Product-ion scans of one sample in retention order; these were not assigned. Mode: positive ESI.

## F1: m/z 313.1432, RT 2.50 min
Ion m/z	59.0602	91.0547	149.0227	205.0858	211.1543	220.1186	253.1345	281.2455	295.1922	313.1417
Int.	4	67	100	32	9	5	3	8	15	56

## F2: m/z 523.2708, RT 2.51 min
Ion m/z	59.0619	88.1132	89.1078	104.1016	136.9293	184.0722	185.0756	199.1526	220.1252	235.1509	351.3420	403.2132	436.3833	463.1649	463.2263	465.2251	479.2414	492.7879	523.2717
Int.	11	2	1	1	1	6	1	1	1	4	1	13	8	2	7	1	4	2	100

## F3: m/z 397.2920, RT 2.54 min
Ion m/z	70.0663	70.0734	119.0266	119.0853	133.0636	135.0729	263.1284	308.2805	309.2983	309.3164	310.3246	311.3116	315.2276	353.3521	354.3515	397.2912
Int.	1	1	1	6	1	1	4	1	2	1	1	1	1	2	4	100

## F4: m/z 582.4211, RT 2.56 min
Ion m/z	104.1023	184.0734	219.1685	301.1420	338.0281	393.0726	394.0983	469.1153	470.1138	506.3636	522.2836	524.3690	526.1760	582.4156
Int.	4	8	3	8	3	4	6	4	4	6	4	100	34	23

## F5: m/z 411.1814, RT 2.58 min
Ion m/z	89.0586	133.0640	133.1049	134.0883	135.0858	179.1116	194.1206	196.1266	197.1237	198.1288	277.1444	309.2124	309.2273	310.1649	310.2034	310.2139	323.3064	327.2239	329.2337	351.2096	365.3183	370.2325	393.2769	393.3120	393.3519	394.3463	394.3707	411.1832
Int.	4	38	3	5	3	2	2	6	12	5	4	7	3	3	19	29	2	4	2	3	4	27	4	3	3	13	9	100

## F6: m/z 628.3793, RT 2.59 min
Ion m/z	89.0614	97.0765	133.0842	152.0671	177.1091	220.0408	276.0543	301.1438	415.2447	465.2202	465.2291	465.2552	466.3190	487.2565	487.2912	544.3412	546.3557	568.3278	574.3508	592.3672	610.3175	610.3623	610.3975	611.4565	628.3776
Int.	2	2	3	2	2	2	5	4	7	2	4	2	4	3	6	49	20	3	7	8	2	5	3	3	100

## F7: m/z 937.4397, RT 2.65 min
Ion m/z	301.1405	659.2850	937.4366
Int.	35	83	100

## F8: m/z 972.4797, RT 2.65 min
Ion m/z	581.2392	637.3022	638.3005	654.3287	972.4767
Int.	12	100	10	40	37

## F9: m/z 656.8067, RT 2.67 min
Ion m/z	525.1790	527.1873	581.2410	582.2460	583.2466	637.3011	638.3068	639.3107	640.3087	654.3313	656.8082
Int.	4	8	20	8	34	61	5	100	12	10	23

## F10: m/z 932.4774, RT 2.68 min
Ion m/z	581.2371	637.3043	654.3333	932.4856
Int.	13	100	48	17

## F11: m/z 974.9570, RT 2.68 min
Ion m/z	581.2426	637.3028	638.3082	639.3073	654.3312	659.2861	660.2864	966.4457	974.9584
Int.	12	100	12	4	24	72	4	5	97

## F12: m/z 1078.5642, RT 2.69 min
Ion m/z	397.2027	531.2729	548.2993	1078.5649
Int.	8	100	12	66

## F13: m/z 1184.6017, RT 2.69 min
Ion m/z	397.2003	531.2731	548.2991	637.3003	654.3298	1184.5983
Int.	5	100	12	10	5	68

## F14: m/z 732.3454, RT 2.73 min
Ion m/z	659.2863	732.3479
Int.	100	16

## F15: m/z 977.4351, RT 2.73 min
Ion m/z	659.2862	660.2811	660.3186	917.4124	977.4351
Int.	73	7	2	4	100

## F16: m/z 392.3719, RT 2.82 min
Ion m/z	149.0228	150.0259	167.0331	168.0363	205.0861	271.9406	279.1591	280.1628	392.3723
Int.	100	46	12	6	4	4	14	7	42

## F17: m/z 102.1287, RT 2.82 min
Ion m/z	60.0465	60.0829	102.1264
Int.	100	14	50

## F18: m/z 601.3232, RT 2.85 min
Ion m/z	71.0625	89.0593	323.2015	415.2445	415.2646	416.2416	416.2741	540.1976	540.2346	541.2094	541.2414	541.2767	601.3245
Int.	31	2	4	13	2	3	15	22	4	17	15	2	100

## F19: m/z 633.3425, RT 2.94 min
Ion m/z	59.0636	88.1137	88.1258	101.1099	102.1263	103.0851	103.0912	119.0870	219.1505	219.1651	435.1588	470.3419	491.2366	511.2777	513.2855	531.2687	531.2850
Int.	88	17	10	26	100	41	74	28	15	30	32	22	46	93	47	24	36

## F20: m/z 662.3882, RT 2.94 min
Ion m/z	59.0618	88.1114	115.0821	132.1174	132.1409	184.0756	319.9461	344.2962	344.3125	384.3317	442.2760	442.2991	450.2487	527.2619	541.1897	547.4841	552.2429	552.2642	561.2215	561.2601	601.2184	601.2505	602.2234	602.2473	602.2806	662.3878
Int.	2	3	3	3	2	4	3	3	3	3	2	4	4	1	2	7	17	4	3	6	26	6	5	26	1	100

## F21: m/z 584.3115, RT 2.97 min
Ion m/z	159.0791	175.0165	231.0765	253.1278	483.1803	483.2037	526.2617	539.2556	567.4221	582.4437	584.3129
Int.	13	5	4	2	5	6	5	66	3	2	100

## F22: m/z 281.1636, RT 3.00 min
Ion m/z	121.0291	122.0311	123.0345	149.0233	150.0256	151.0282	206.0887	207.0909	281.1657
Int.	4	3	4	54	85	100	8	19	27

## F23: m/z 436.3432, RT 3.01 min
Ion m/z	71.0886	125.0078	149.0212	167.0312	183.0388	195.1254	217.0510	228.9998	261.0396	270.2380	279.0478	279.1613	335.2244	362.0982	377.1072	377.1273	383.3307	391.2833	391.3012	395.0878	395.1257	401.3234	419.2417	419.2923	419.3125	419.3660	419.3819	436.3497
Int.	2	3	17	4	3	2	4	5	8	3	5	3	3	1	8	15	1	30	4	2	1	4	4	3	1	3	3	100

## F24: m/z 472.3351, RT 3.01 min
Ion m/z	59.0635	88.1115	102.1301	349.3265	405.3485	411.2883	411.3073	429.2934	429.3735	437.3668	472.3329
Int.	3	4	5	10	6	12	8	61	6	5	100

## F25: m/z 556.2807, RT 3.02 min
Ion m/z	89.0603	133.0858	159.0773	175.0107	207.0309	223.0598	225.0617	231.0750	267.9972	268.9892	281.0438	283.0489	355.0645	356.0717	357.0659	371.1015	371.2190	371.2412	372.0970	373.0999	483.2055	496.1727	539.1422	539.2512	539.3465	539.4169	539.4376	554.4943
Int.	5	4	16	7	6	8	8	4	7	6	8	11	7	14	30	23	9	9	17	46	6	6	11	100	7	7	5	5

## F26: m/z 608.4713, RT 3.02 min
Ion m/z	309.2802	313.1343	445.2631	504.2758	526.2573	548.2571	591.3463	591.4366	591.4563	608.4725
Int.	72	3	4	3	6	3	7	10	6	100

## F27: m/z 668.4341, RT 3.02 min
Ion m/z	59.0626	137.0698	449.2369	504.2664	526.2511	527.4287	539.1922	539.2129	595.2594	606.1974	608.2654	651.3199	651.3676	668.4370
Int.	9	1	3	2	5	2	3	2	9	1	29	17	1	100

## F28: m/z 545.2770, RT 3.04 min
Ion m/z	183.0406	229.0022	379.1068	435.1675	545.2742
Int.	11	27	11	100	51

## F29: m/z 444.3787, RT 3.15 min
Ion m/z	59.0631	100.1128	185.1128	309.2044	310.2140	311.2961	323.2250	324.2299	325.2257	341.2451	342.2350	345.2760	359.2971	363.2930	367.3341	384.2398	384.2574	384.2837	395.2981	395.3092	395.3526	399.2576	409.3341	409.3756	427.3751	444.3816
Int.	23	3	4	14	54	3	22	63	2	3	3	2	2	3	2	11	15	7	3	3	3	2	4	6	8	100

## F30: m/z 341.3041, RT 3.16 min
Ion m/z	152.0604	240.1373	296.2887	296.3039	301.1271	323.2261	324.3254
Int.	3	3	5	5	4	100	4

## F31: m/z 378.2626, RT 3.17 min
Ion m/z	83.0871	89.0624	100.1123	133.0885	151.0952	218.0643	256.9552	256.9789	262.0428	279.0901	279.1562	282.9847	285.2746	343.2545	361.2462	361.2904	361.3236
Int.	14	5	100	9	36	8	36	3	12	9	3	10	13	11	27	4	29

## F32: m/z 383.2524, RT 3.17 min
Ion m/z	301.1403	323.2245	365.3251	383.2552
Int.	29	85	4	100

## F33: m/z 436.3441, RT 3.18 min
Ion m/z	85.1060	127.0152	149.0229	167.0345	173.1246	183.1127	183.9502	217.0547	251.2279	251.2451	261.1441	269.2446	279.1556	367.2842	368.2776	377.1260	383.3239	391.2840	395.1044	401.3038	401.3385	419.3060	419.3430	419.3702	436.3498
Int.	2	4	29	6	6	3	3	3	4	2	4	3	4	4	4	19	2	39	6	9	7	8	10	19	100

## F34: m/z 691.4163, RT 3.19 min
Ion m/z	301.1419	345.2289	347.2060	413.2660	576.5101	629.4880	631.4735	650.4521	691.4148
Int.	26	3	3	100	11	4	48	5	67

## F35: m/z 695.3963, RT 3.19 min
Ion m/z	350.3058	351.3071	580.5345
Int.	3	100	6

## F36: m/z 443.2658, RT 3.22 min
Ion m/z	309.2075	323.2249	341.2330	383.2489	443.2639
Int.	45	100	5	27	73

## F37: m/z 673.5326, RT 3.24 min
Ion m/z	329.2426	367.2812	389.2610	673.5336
Int.	100	20	5	77

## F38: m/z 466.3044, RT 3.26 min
Ion m/z	95.0840	253.2492	294.3133	312.3257	312.3458	323.2297	324.2285	365.2353	384.2426	384.2621	392.2935	392.3600	393.0621	401.2443	406.2333	423.2915	431.0891	431.2606	448.3177	449.2675	449.2834	449.3788
Int.	4	10	88	43	3	11	30	4	6	6	13	3	7	6	52	6	8	100	49	13	24	8

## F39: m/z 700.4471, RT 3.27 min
Ion m/z	146.9775	495.4027	517.3873	520.4681	640.3863	641.3785	659.2850	682.5183	683.5258	700.4441
Int.	1	2	12	3	1	21	34	2	2	100

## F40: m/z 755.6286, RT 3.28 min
Ion m/z	59.0617	88.1093	104.9912	329.2415	411.2490	411.2766	471.2429	471.2728	682.5038	695.4728	695.5139	755.6292
Int.	5	1	1	12	23	1	2	2	7	4	9	100

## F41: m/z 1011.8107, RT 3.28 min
Ion m/z	309.2085	667.5143	727.5353	951.6933	1011.8042
Int.	3	67	9	3	100

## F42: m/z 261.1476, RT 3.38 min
Ion m/z	54.9904	59.0612	98.9762	99.9766	105.0742	140.0022	141.0052	142.0287	158.9917	159.0318	160.0058	160.0384	184.1023	201.0422	201.0632	201.1152	244.0863
Int.	7	14	100	50	9	53	23	4	41	17	38	23	33	13	16	17	19

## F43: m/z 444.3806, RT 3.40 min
Ion m/z	59.0623	185.1126	207.1760	221.1933	310.2156	311.2984	315.2547	323.1988	323.2153	324.2140	324.2320	324.2441	363.2884	363.3695	384.2526	384.2679	386.2375	391.3512	395.3528	399.2590	426.3560	427.3731	427.3995	444.3821
Int.	30	6	3	3	4	1	3	3	2	2	18	3	10	1	4	4	10	3	1	3	4	26	3	100

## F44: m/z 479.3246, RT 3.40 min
Ion m/z	59.0625	88.1129	89.1155
Int.	7	100	23

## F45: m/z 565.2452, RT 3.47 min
Ion m/z	59.0649	215.1458	215.1634	223.0469	241.0573	243.1810	271.1994	279.1013	279.1182	279.1361	335.1689	335.1865	413.2653	424.3377	453.1253	505.0006	509.1862	530.8900	563.4449	565.2487
Int.	1	1	1	8	1	1	1	1	2	1	3	2	1	1	11	4	20	2	2	100

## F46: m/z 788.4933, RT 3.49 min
Ion m/z	59.0618	184.0710	397.2984	398.2956	603.5343	788.4886
Int.	2	4	1	1	17	100

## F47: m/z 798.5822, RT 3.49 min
Ion m/z	149.0225	167.0315	261.1486	279.1582	391.2830	408.3129	798.5817
Int.	14	5	4	7	100	4	21

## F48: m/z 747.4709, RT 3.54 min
Ion m/z	163.1104	177.0904	178.0863	184.0744	276.0998	382.1364	413.2666	438.2059	506.1917	544.2393	547.3091	562.2549	600.3069	606.5503	618.2822	618.3188	632.5439	632.5604	649.5178	674.3678	674.3990	687.3366	730.4172	730.4495	730.5485
Int.	5	6	3	15	15	4	6	12	49	3	3	41	3	7	13	100	3	6	32	32	8	9	5	32	9

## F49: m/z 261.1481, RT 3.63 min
Ion m/z	98.9749	99.9756	140.9755	141.0062	142.0340	157.0107	158.9932	159.0319	159.9974	160.0327	201.0265	201.0595	205.1245	215.0767	219.0724	220.0376	244.1253	244.1319
Int.	100	22	13	15	8	6	14	9	20	13	10	22	13	7	3	13	18	11

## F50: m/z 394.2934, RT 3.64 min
Ion m/z	71.0811	102.1280	116.1118	116.1407	149.0219	150.0250	151.0260	152.0323	168.0326	169.0378	195.1221	264.1580	281.1735	282.1724	352.2864	377.3217	394.2987
Int.	2	2	1	9	25	44	32	13	13	12	7	3	5	7	13	14	100

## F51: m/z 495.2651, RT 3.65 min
Ion m/z	301.1403	413.2654	477.2255	495.2716
Int.	4	100	4	30

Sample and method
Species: Mus musculus
Material: sciatic nerve
Strain: C57BL/6
Time: 24 weeks of age
Treatment: control diet
Project: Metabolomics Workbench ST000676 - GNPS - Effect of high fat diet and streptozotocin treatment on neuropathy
